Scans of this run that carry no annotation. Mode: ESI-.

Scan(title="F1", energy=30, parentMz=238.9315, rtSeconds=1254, ms2=[(223.0280, 100), (213.9856, 3), (213.9680, 4), (195.1387, 10), (154.0629, 3), (128.0093, 4), (112.9846, 4), (112.0675, 3), (102.9557, 49), (91.0210, 4), (84.9816, 3), (76.9510, 3), (69.9374, 3)])

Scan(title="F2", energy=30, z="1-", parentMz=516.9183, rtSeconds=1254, ms2=[(487.9030, 20), (451.5180, 23), (365.3276, 18), (331.3949, 19), (302.7626, 20), (213.1035, 100), (213.0910, 46)])

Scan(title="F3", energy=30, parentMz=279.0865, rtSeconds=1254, ms2=[(243.1095, 5), (232.9245, 4), (215.1146, 6), (128.0092, 100), (85.0032, 2)])

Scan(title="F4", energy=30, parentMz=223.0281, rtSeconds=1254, ms2=[(223.0280, 100), (162.8931, 3), (162.1730, 2), (155.0010, 5), (139.0061, 5), (96.0085, 2)])

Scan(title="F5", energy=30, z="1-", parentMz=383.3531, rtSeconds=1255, ms2=[(383.3536, 100), (379.2087, 12), (353.3417, 14), (331.9500, 10), (325.1835, 46), (268.8363, 10), (213.9430, 9), (211.7921, 27), (211.7797, 63), (92.0939, 10), (59.0127, 48)])

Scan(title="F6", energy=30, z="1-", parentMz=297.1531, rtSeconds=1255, ms2=[(297.1529, 100), (281.0153, 1), (231.9083, 1), (183.0121, 1), (173.8366, 1), (149.0087, 1), (102.9559, 1), (92.9270, 1), (59.0126, 1)])

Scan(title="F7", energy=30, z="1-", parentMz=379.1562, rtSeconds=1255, ms2=[(311.1887, 6), (311.1686, 100), (300.0791, 3), (193.2342, 3), (186.0157, 3), (174.9554, 46), (162.1954, 3), (146.9605, 3), (137.1302, 3), (110.1294, 3), (75.9526, 3), (70.0217, 3)])

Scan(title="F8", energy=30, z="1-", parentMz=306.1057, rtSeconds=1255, ms2=[(117.9272, 6), (109.9636, 6), (102.9557, 30), (97.8728, 6), (91.1164, 6), (61.9872, 100), (52.8979, 5)])

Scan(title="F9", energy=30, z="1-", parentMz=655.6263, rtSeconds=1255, ms2=[(519.5911, 38), (488.4272, 45), (259.1852, 36), (241.7636, 39), (91.0209, 100), (58.9609, 44)])

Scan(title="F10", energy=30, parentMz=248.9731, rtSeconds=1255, ms2=[(248.9731, 100), (112.9845, 5)])

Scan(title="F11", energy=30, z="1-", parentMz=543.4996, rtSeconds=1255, ms2=[(534.6923, 10), (370.4131, 9), (285.2924, 9), (210.2361, 100), (210.2233, 45), (162.1913, 11), (101.1249, 8), (82.0259, 9), (66.9685, 8)])

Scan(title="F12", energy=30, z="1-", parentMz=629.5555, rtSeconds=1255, ms2=[(603.9796, 90), (460.3341, 100), (443.1612, 89), (419.4139, 84), (406.4532, 87), (298.8030, 80), (96.9130, 80), (84.0858, 80)])

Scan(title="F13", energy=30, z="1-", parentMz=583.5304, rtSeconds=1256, ms2=[(583.5291, 100), (563.5236, 9), (491.4833, 33), (353.1009, 7), (311.1689, 12), (260.9864, 7), (210.7964, 74), (210.7840, 15), (138.1223, 7), (134.1269, 7), (96.9827, 6), (93.0167, 51), (93.0001, 11), (91.0209, 42)])

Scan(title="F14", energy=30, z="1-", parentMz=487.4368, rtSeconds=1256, ms2=[(463.0465, 21), (442.6692, 26), (414.7283, 20), (400.6651, 23), (282.0589, 18), (210.8123, 27), (210.7947, 55), (210.7761, 100), (210.7567, 22), (197.2336, 19), (149.1863, 20), (74.0950, 20), (64.0968, 27), (56.9439, 19)])

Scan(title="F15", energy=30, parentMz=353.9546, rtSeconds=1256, ms2=[(296.1220, 3), (285.9664, 6), (246.8576, 3), (233.7423, 3), (217.9792, 100), (194.0334, 2), (178.1478, 2), (129.0988, 2), (106.9854, 13)])

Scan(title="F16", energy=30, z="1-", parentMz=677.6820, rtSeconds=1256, ms2=[(677.6841, 39), (647.6728, 25), (540.8945, 8), (370.6665, 7), (213.9804, 40), (116.9996, 7), (59.9981, 7), (59.0127, 100)])

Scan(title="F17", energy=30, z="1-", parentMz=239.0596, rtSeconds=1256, ms2=[(223.0280, 100), (220.8600, 3), (195.1382, 13), (154.0625, 4), (102.9557, 61), (91.0209, 4), (82.9257, 2), (60.0096, 3)])

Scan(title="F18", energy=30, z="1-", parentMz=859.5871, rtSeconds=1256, ms2=[(606.0097, 11), (400.7199, 9), (393.6712, 9), (328.1190, 9), (315.2689, 9), (309.1202, 10), (158.9748, 69), (115.9197, 100), (100.9325, 79)])

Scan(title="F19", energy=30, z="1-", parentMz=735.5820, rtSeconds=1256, ms2=[(283.8165, 79), (263.2509, 77), (132.1006, 72), (91.0209, 100), (59.0127, 82)])

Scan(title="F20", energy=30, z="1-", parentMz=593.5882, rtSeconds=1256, ms2=[(593.5867, 77), (563.5778, 23), (527.0980, 9), (509.4418, 18), (210.8149, 100), (210.8051, 17), (195.0231, 10), (184.0605, 7), (162.2119, 8), (91.0209, 30), (59.0127, 86)])

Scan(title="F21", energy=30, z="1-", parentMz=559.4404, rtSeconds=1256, ms2=[(352.0327, 100), (300.7838, 81), (283.1088, 98), (172.0737, 83), (90.9693, 79), (52.9926, 74)])

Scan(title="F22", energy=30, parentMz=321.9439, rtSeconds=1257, ms2=[(244.1198, 15), (221.9460, 15), (207.9505, 40), (191.7775, 15), (185.9678, 25), (177.8880, 13), (137.1642, 16), (128.0091, 100), (114.9479, 16)])

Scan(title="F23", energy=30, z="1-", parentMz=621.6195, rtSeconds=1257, ms2=[(621.6198, 81), (591.6072, 25), (537.4741, 12), (467.8642, 10), (422.9269, 10), (241.1552, 9), (195.2105, 10), (168.0314, 9), (91.0210, 34), (59.0127, 100)])

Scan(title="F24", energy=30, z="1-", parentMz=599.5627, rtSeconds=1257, ms2=[(445.3875, 71), (332.6625, 65), (312.1831, 83), (209.9436, 68), (93.0163, 67), (91.0209, 100)])

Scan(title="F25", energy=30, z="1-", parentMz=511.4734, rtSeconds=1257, ms2=[(511.4739, 100), (495.4238, 38), (476.3856, 10), (469.3785, 11), (463.4550, 10), (435.2126, 11), (392.3827, 9), (211.8781, 9), (139.1434, 9), (129.1605, 10), (91.0210, 35), (75.0075, 14), (72.9920, 11), (59.0128, 24)])

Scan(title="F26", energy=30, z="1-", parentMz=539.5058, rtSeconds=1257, ms2=[(539.5046, 100), (523.4554, 47), (428.4106, 13), (326.3953, 13), (275.2968, 15), (263.0858, 11), (202.8968, 16), (112.1415, 12), (91.0210, 44), (75.0077, 24), (64.0954, 13), (63.0422, 11), (62.9736, 14), (59.0128, 17)])

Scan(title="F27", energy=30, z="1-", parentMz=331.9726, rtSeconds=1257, ms2=[(293.9337, 3), (217.9793, 34), (197.0748, 3), (195.9963, 6), (195.9850, 7), (128.0092, 100), (112.9847, 9), (106.9853, 5), (90.9708, 4)])

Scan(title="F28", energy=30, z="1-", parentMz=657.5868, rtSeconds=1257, ms2=[(502.4974, 97), (383.2323, 87), (201.2395, 100), (112.9846, 96), (85.9726, 74)])

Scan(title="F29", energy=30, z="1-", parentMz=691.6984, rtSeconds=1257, ms2=[(691.6987, 50), (661.6893, 17), (660.3812, 14), (647.6725, 19), (625.9794, 16), (578.7802, 13), (535.4906, 18), (432.4955, 15), (61.9873, 17), (59.0127, 100)])

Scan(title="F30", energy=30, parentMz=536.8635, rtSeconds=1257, ms2=[(507.5151, 39), (435.1577, 17), (186.1101, 18), (114.0768, 18), (64.0395, 17), (60.8904, 20), (59.0127, 100)])

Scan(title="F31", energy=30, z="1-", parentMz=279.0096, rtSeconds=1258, ms2=[(243.1100, 6), (232.9249, 7), (215.1145, 6), (128.0092, 100)])

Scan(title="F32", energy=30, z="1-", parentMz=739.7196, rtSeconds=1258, ms2=[(672.6669, 67), (381.3967, 100), (330.2871, 66), (289.9061, 67), (265.7905, 66), (232.0740, 61), (188.0342, 59), (186.0732, 63), (141.9791, 70), (124.0278, 63), (93.8850, 67), (56.9414, 67)])

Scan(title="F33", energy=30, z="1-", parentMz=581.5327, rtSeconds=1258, ms2=[(565.5007, 46), (553.5138, 10), (512.5534, 10), (489.5072, 11), (383.1669, 10), (339.7568, 10), (331.9558, 9), (265.7221, 11), (259.0106, 8), (179.1722, 9), (163.8096, 8), (136.8186, 8), (91.0209, 100), (59.0128, 14)])

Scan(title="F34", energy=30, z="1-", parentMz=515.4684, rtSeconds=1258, ms2=[(281.9020, 18), (216.7755, 20), (212.9830, 32), (212.9701, 100), (165.9969, 18), (83.0828, 18)])

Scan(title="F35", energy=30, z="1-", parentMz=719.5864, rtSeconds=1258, ms2=[(709.1295, 41), (701.2186, 37), (700.3277, 69), (689.7145, 42), (371.2653, 33), (275.3432, 33), (204.8008, 28), (203.8102, 36), (158.8729, 29), (142.1858, 38), (131.8946, 34), (65.0797, 36), (61.9872, 66), (59.0127, 100)])

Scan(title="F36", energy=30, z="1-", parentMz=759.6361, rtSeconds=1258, ms2=[(757.2457, 75), (358.6520, 71), (354.8497, 61), (150.9879, 100), (95.9232, 61), (87.9507, 64), (58.0328, 52), (56.0047, 60)])

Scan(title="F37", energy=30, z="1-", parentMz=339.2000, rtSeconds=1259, ms2=[(339.1998, 100), (128.0093, 4), (80.9539, 2), (53.9176, 1)])

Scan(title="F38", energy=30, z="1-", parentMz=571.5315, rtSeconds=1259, ms2=[(337.7790, 83), (299.8937, 82), (292.1270, 82), (250.0757, 85), (193.9724, 87), (157.9901, 100), (147.0147, 98), (91.0210, 97)])

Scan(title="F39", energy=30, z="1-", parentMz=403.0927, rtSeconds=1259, ms2=[(323.9182, 19), (252.2682, 17), (238.2856, 19), (162.2066, 16), (158.9747, 66), (157.9596, 18), (156.9948, 17), (145.0355, 16), (115.9197, 100), (100.9325, 50)])

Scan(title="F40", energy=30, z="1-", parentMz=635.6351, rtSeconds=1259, ms2=[(635.6361, 39), (605.6246, 22), (599.9439, 7), (567.5361, 7), (210.2524, 100), (164.1566, 6), (108.9509, 6), (91.0210, 11), (90.8885, 6), (87.0441, 5), (62.8989, 5), (59.0127, 52)])

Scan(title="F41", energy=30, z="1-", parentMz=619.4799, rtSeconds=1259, ms2=[(551.5399, 100), (264.0637, 60), (236.1634, 67), (172.9861, 64), (167.0920, 67), (154.9734, 63), (150.9883, 89), (62.9381, 54), (61.9873, 95), (59.0127, 60)])

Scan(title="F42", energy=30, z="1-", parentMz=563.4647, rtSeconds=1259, ms2=[(495.4785, 100), (411.2281, 46), (286.7502, 34), (81.9934, 44), (72.0531, 33), (59.0128, 77)])

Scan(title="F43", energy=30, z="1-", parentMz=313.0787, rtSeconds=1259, ms2=[(280.9171, 12), (270.2619, 9), (266.0260, 9), (153.8164, 8), (114.0095, 9), (91.0210, 100), (59.0128, 27)])

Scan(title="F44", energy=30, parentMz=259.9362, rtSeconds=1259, ms2=[(259.9360, 100), (253.2929, 3), (191.9453, 4), (185.1468, 3), (171.1151, 4), (142.1063, 3), (69.9704, 3), (66.0390, 3), (65.0786, 3), (61.9872, 5), (59.0546, 3), (53.9835, 3)])

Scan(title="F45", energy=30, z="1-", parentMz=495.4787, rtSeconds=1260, ms2=[(495.4782, 100), (465.4694, 33), (451.4509, 21), (449.4724, 9), (416.4062, 4), (236.2966, 4), (210.9037, 18), (210.8906, 27), (87.0440, 5), (62.9697, 3), (61.9754, 5), (59.0127, 58), (55.0530, 4)])

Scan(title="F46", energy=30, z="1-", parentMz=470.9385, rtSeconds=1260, ms2=[(379.3584, 100), (361.3436, 18), (218.0910, 14), (216.7485, 13), (119.1361, 14), (113.0515, 13), (98.1067, 15), (93.0167, 18), (91.0209, 62)])

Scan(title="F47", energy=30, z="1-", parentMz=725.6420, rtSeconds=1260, ms2=[(709.0941, 100), (381.3906, 85), (161.0371, 69), (123.1238, 68)])

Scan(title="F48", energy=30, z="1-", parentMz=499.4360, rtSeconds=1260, ms2=[(499.4351, 100), (479.4299, 12), (426.7758, 6), (423.8510, 6), (407.3904, 27), (373.3711, 5), (357.0116, 5), (313.9487, 5), (210.8868, 25), (210.8738, 32), (106.9973, 5), (102.0809, 5), (93.0167, 52), (91.0210, 32)])

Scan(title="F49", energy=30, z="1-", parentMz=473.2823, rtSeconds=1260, ms2=[(473.2826, 100), (319.0139, 5), (210.8907, 7), (210.8714, 21), (153.9879, 6), (120.8820, 5)])

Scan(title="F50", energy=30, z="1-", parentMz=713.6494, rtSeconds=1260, ms2=[(701.3285, 6), (533.5085, 6), (450.9950, 6), (318.3138, 6), (244.3040, 6), (210.2352, 100), (148.9357, 7), (112.9845, 6), (95.8711, 6), (67.9207, 7)])

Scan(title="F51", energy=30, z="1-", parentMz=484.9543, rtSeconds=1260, ms2=[(448.2009, 9), (421.0644, 9), (408.3465, 9), (403.2779, 8), (394.6620, 9), (393.3724, 13), (236.9730, 10), (210.8159, 100), (199.1208, 9), (106.1223, 9), (93.0166, 21), (91.0209, 28)])

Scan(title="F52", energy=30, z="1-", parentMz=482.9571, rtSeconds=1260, ms2=[(467.3925, 59), (416.3008, 24), (210.8251, 46), (210.8076, 93), (210.7848, 19), (91.0209, 41), (75.0076, 22), (59.0127, 100)])

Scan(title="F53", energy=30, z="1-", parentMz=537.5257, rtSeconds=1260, ms2=[(537.5259, 82), (507.5149, 42), (491.5192, 9), (330.3556, 6), (91.0212, 9), (59.0127, 100)])

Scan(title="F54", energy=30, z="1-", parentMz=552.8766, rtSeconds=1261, ms2=[(537.4706, 60), (535.0181, 28), (522.5320, 44), (486.8068, 29), (305.9345, 26), (294.1228, 26), (202.0149, 24), (188.8450, 25), (156.1129, 32), (91.0209, 100), (59.0127, 78)])

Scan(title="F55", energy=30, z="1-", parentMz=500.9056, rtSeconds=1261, ms2=[(483.3882, 85), (317.2105, 60), (297.1537, 100), (266.8672, 59), (235.2740, 58), (171.8391, 56), (138.8505, 55), (95.0723, 54), (93.0770, 47), (93.0166, 88), (58.9663, 49)])

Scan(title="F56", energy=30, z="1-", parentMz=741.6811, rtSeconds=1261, ms2=[(712.5084, 87), (689.7580, 89), (672.3843, 82), (652.5743, 92), (626.6897, 79), (545.1952, 81), (415.9727, 85), (320.2973, 100), (162.1785, 90), (130.8638, 74), (90.0458, 72), (82.0290, 75), (76.0449, 73), (61.9873, 89)])

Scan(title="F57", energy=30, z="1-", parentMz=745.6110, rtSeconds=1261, ms2=[(699.9337, 69), (699.6017, 100), (634.3710, 41), (611.2770, 41), (542.9418, 42), (528.9966, 41), (480.2568, 43), (403.3992, 38), (371.0267, 37), (162.1920, 35), (128.0089, 43), (125.1636, 42), (61.9873, 42)])

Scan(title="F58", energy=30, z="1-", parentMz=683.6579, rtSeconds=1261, ms2=[(674.1458, 83), (601.0661, 78), (575.3593, 71), (541.4741, 76), (304.2864, 76), (162.2043, 100), (162.1970, 75), (155.8319, 67), (151.9978, 68), (119.9119, 73), (98.8827, 74), (91.0210, 76), (84.0466, 69), (61.9826, 93)])

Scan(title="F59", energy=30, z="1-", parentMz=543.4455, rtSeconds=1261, ms2=[(488.3658, 80), (398.4377, 82), (350.3115, 69), (296.3071, 80), (280.0701, 100), (248.2074, 66), (137.9598, 78), (92.9053, 67), (72.9264, 73), (66.0779, 73)])

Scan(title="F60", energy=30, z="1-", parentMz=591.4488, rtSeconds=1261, ms2=[(523.5106, 100), (408.3344, 54), (316.7371, 54), (216.1088, 60), (214.9919, 51), (133.0798, 58), (70.8765, 46), (59.0128, 80)])

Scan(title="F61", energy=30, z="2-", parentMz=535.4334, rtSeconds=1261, ms2=[(716.6978, 12), (663.2461, 11), (618.4536, 11), (467.4472, 100), (437.4385, 11), (423.4226, 12), (415.1267, 11), (302.6068, 19), (216.3100, 11), (214.5919, 20), (214.5808, 28), (214.5714, 12), (210.5427, 21), (210.5231, 46)])

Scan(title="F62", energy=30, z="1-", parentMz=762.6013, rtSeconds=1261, ms2=[(128.0094, 2), (61.9873, 100), (59.0129, 2)])

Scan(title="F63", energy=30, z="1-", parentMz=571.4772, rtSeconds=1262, ms2=[(386.4715, 53), (316.2812, 66), (283.2253, 57), (266.2914, 56), (156.8839, 64), (153.8064, 49), (91.0211, 100), (86.9894, 52), (57.9967, 48)])

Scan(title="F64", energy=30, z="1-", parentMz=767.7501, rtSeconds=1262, ms2=[(618.4741, 100), (444.0892, 94), (362.1328, 98), (313.0399, 96), (222.2629, 86), (197.1060, 84)])

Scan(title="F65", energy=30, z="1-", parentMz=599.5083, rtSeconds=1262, ms2=[(538.2570, 61), (458.2102, 61), (410.9238, 57), (293.2317, 56), (201.9273, 48), (170.0324, 46), (97.0699, 53), (96.9921, 50), (91.0210, 100)])

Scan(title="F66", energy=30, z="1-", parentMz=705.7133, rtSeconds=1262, ms2=[(705.7148, 22), (700.6491, 21), (675.7024, 14), (564.7269, 13), (530.6367, 13), (473.2015, 14), (424.2419, 12), (396.1034, 12), (310.8678, 12), (211.2007, 13), (133.9734, 13), (129.9718, 11), (98.9926, 12), (59.0127, 100)])

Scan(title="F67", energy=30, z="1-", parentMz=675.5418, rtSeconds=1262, ms2=[(645.0114, 100), (473.0808, 89), (228.7654, 71), (141.9974, 79), (61.9873, 91)])

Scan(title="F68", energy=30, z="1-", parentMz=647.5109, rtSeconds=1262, ms2=[(579.5730, 89), (324.9770, 70), (150.9879, 100), (77.0725, 50)])

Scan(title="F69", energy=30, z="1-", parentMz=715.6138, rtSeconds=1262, ms2=[(609.8494, 84), (521.9944, 86), (503.3528, 84), (440.1605, 77), (380.9240, 82), (380.1218, 82), (376.1178, 87), (362.8538, 100), (150.0056, 75), (79.8827, 88)])

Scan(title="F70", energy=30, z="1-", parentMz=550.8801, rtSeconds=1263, ms2=[(489.0627, 21), (473.0978, 19), (302.5961, 100), (234.6715, 20), (222.3663, 18), (89.6130, 16), (84.2298, 22), (78.8011, 18), (78.6281, 19), (59.0128, 72), (57.3200, 17), (52.7934, 16)])

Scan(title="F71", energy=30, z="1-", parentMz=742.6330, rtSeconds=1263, ms2=[(719.6695, 7), (680.5685, 7), (643.0900, 6), (611.0290, 7), (448.2675, 7), (443.0595, 6), (177.8650, 6), (169.9571, 5), (128.0090, 9), (82.0245, 7), (79.0527, 6), (66.0772, 6), (61.9872, 100), (54.0691, 6)])

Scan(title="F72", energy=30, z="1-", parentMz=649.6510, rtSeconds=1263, ms2=[(649.6537, 29), (643.3625, 6), (619.6382, 22), (592.2961, 6), (557.3311, 6), (393.6530, 6), (357.8462, 6), (352.6869, 7), (339.0956, 5), (168.8399, 7), (91.0209, 18), (65.9291, 6), (59.0127, 100), (58.0904, 6)])

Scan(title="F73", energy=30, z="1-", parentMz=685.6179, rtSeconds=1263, ms2=[(303.2043, 95), (265.3334, 100), (223.8299, 87), (171.1139, 88), (142.8120, 85), (139.8929, 93), (95.1163, 90), (81.9483, 89), (79.8856, 82), (51.0344, 95)])

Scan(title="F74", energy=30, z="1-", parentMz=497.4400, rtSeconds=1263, ms2=[(484.1175, 10), (481.4090, 100), (362.3628, 9), (210.9823, 56), (210.9697, 45), (197.0451, 10), (155.8053, 10), (93.0004, 10), (91.0209, 92)])

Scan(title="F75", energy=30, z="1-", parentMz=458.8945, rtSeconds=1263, ms2=[(400.0154, 25), (292.1612, 29), (279.9681, 30), (266.2238, 31), (210.9710, 100), (210.9518, 57), (201.0624, 27), (58.0666, 26)])

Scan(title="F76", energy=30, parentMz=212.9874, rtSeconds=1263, ms2=[(168.9887, 3), (128.0092, 100), (61.9873, 4)])

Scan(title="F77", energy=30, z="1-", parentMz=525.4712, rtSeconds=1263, ms2=[(509.4396, 87), (497.3605, 7), (464.4137, 6), (287.7035, 8), (208.9606, 6), (183.8117, 6), (99.0077, 9), (97.9897, 7), (91.0210, 100), (75.0076, 8), (59.0128, 8), (56.9593, 6)])

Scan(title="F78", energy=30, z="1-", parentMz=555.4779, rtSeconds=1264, ms2=[(539.4473, 16), (535.4944, 18), (528.6055, 11), (463.4519, 60), (388.0502, 11), (279.8205, 12), (210.7619, 10), (113.9298, 11), (107.9360, 13), (102.1410, 10), (95.9715, 9), (93.0167, 100), (91.0210, 69), (75.9197, 9)])

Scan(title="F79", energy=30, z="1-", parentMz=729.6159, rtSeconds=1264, ms2=[(637.7327, 82), (517.4439, 100), (431.7897, 80), (409.8880, 77), (214.0485, 71), (153.9607, 77), (149.0088, 99)])

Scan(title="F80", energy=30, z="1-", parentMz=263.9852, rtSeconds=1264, ms2=[(211.0037, 12), (195.9972, 3), (128.0092, 100), (61.9872, 5)])

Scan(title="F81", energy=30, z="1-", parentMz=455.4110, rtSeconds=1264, ms2=[(455.4102, 100), (341.8511, 7), (254.0435, 6), (147.9335, 6), (140.9646, 6), (98.9604, 6), (85.0985, 7), (59.0127, 8)])

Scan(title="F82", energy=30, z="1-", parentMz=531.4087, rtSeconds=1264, ms2=[(465.0805, 95), (328.7711, 100), (276.2410, 82), (248.8952, 94), (118.0159, 80), (82.0800, 95), (79.0053, 83)])

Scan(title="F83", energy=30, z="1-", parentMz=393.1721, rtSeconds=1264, ms2=[(325.1844, 100), (311.1216, 4), (305.0315, 4), (284.7096, 4), (279.9496, 5), (200.1779, 4), (193.8943, 4), (146.0343, 4), (112.9844, 4), (107.0883, 4), (76.8793, 4)])

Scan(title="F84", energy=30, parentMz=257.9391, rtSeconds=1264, ms2=[(257.9390, 100), (171.9556, 3), (158.8406, 1), (145.9406, 2), (128.0093, 12), (116.0873, 1), (100.0402, 1), (70.9153, 1), (52.9215, 1)])

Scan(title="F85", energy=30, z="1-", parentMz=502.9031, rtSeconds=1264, ms2=[(383.3417, 93), (362.3918, 98), (300.0821, 91), (294.0832, 96), (282.2747, 93), (230.9464, 100), (60.9236, 85)])

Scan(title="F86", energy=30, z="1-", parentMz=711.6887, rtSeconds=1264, ms2=[(700.2766, 100), (483.2907, 53), (336.3215, 55), (260.2053, 64), (177.1483, 53), (166.1299, 48), (147.1378, 55), (91.0208, 58), (88.9007, 57)])

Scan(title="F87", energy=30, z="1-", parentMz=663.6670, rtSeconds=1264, ms2=[(663.6688, 62), (633.6560, 21), (619.6401, 20), (603.9881, 13), (508.1173, 10), (458.8076, 10), (406.6630, 9), (392.2699, 10), (334.9243, 11), (298.3440, 11), (182.8209, 10), (92.9478, 11), (84.9896, 9), (59.0128, 100)])

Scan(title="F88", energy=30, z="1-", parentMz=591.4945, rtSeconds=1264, ms2=[(523.5086, 100), (281.0275, 63), (149.8488, 54), (142.1529, 53), (132.8713, 66), (112.9284, 51), (107.8796, 51), (93.9551, 57), (81.9602, 52), (77.8930, 49), (73.0758, 59)])

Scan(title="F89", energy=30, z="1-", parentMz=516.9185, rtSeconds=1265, ms2=[(493.3067, 82), (468.8712, 79), (348.7678, 85), (264.2689, 78), (241.1074, 92), (199.7841, 100), (181.1809, 72), (123.1425, 71), (90.9331, 79), (82.0766, 67), (74.0764, 79), (67.9898, 74), (62.9555, 77)])

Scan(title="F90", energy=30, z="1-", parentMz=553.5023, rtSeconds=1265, ms2=[(537.4710, 83), (461.4704, 12), (213.1051, 37), (213.0927, 23), (211.2329, 10), (201.0843, 10), (100.9326, 10), (93.0002, 19), (91.0210, 100), (81.0037, 9), (75.0077, 10), (63.9935, 10), (56.0627, 11), (51.9798, 9)])

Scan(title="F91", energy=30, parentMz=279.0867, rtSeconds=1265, ms2=[(243.1099, 5), (236.9156, 3), (232.9249, 4), (217.7853, 2), (215.1147, 8), (128.0092, 100)])

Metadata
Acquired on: Thermo Q Exactive HF-X Orbitrap
Study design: Lipidomics of plasma lipoprotein fractions separated by size exclusion chromatography from transgenic mice carrying human PNPLA3 I148M or wild-type PNPLA3. The aim is to compare triglyceride abundance across VLDL fractions to assess VLDL secretion differences.
Method: reversed phase C30, polarity switching
Run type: pooled QC
Run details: material: Blood (plasma); sample source: Plasma VLDL Fraction; chromatography: Reversed phase; Thermo Accucore C30 (150 x 2.1 mm, 2.6 µm)
Project: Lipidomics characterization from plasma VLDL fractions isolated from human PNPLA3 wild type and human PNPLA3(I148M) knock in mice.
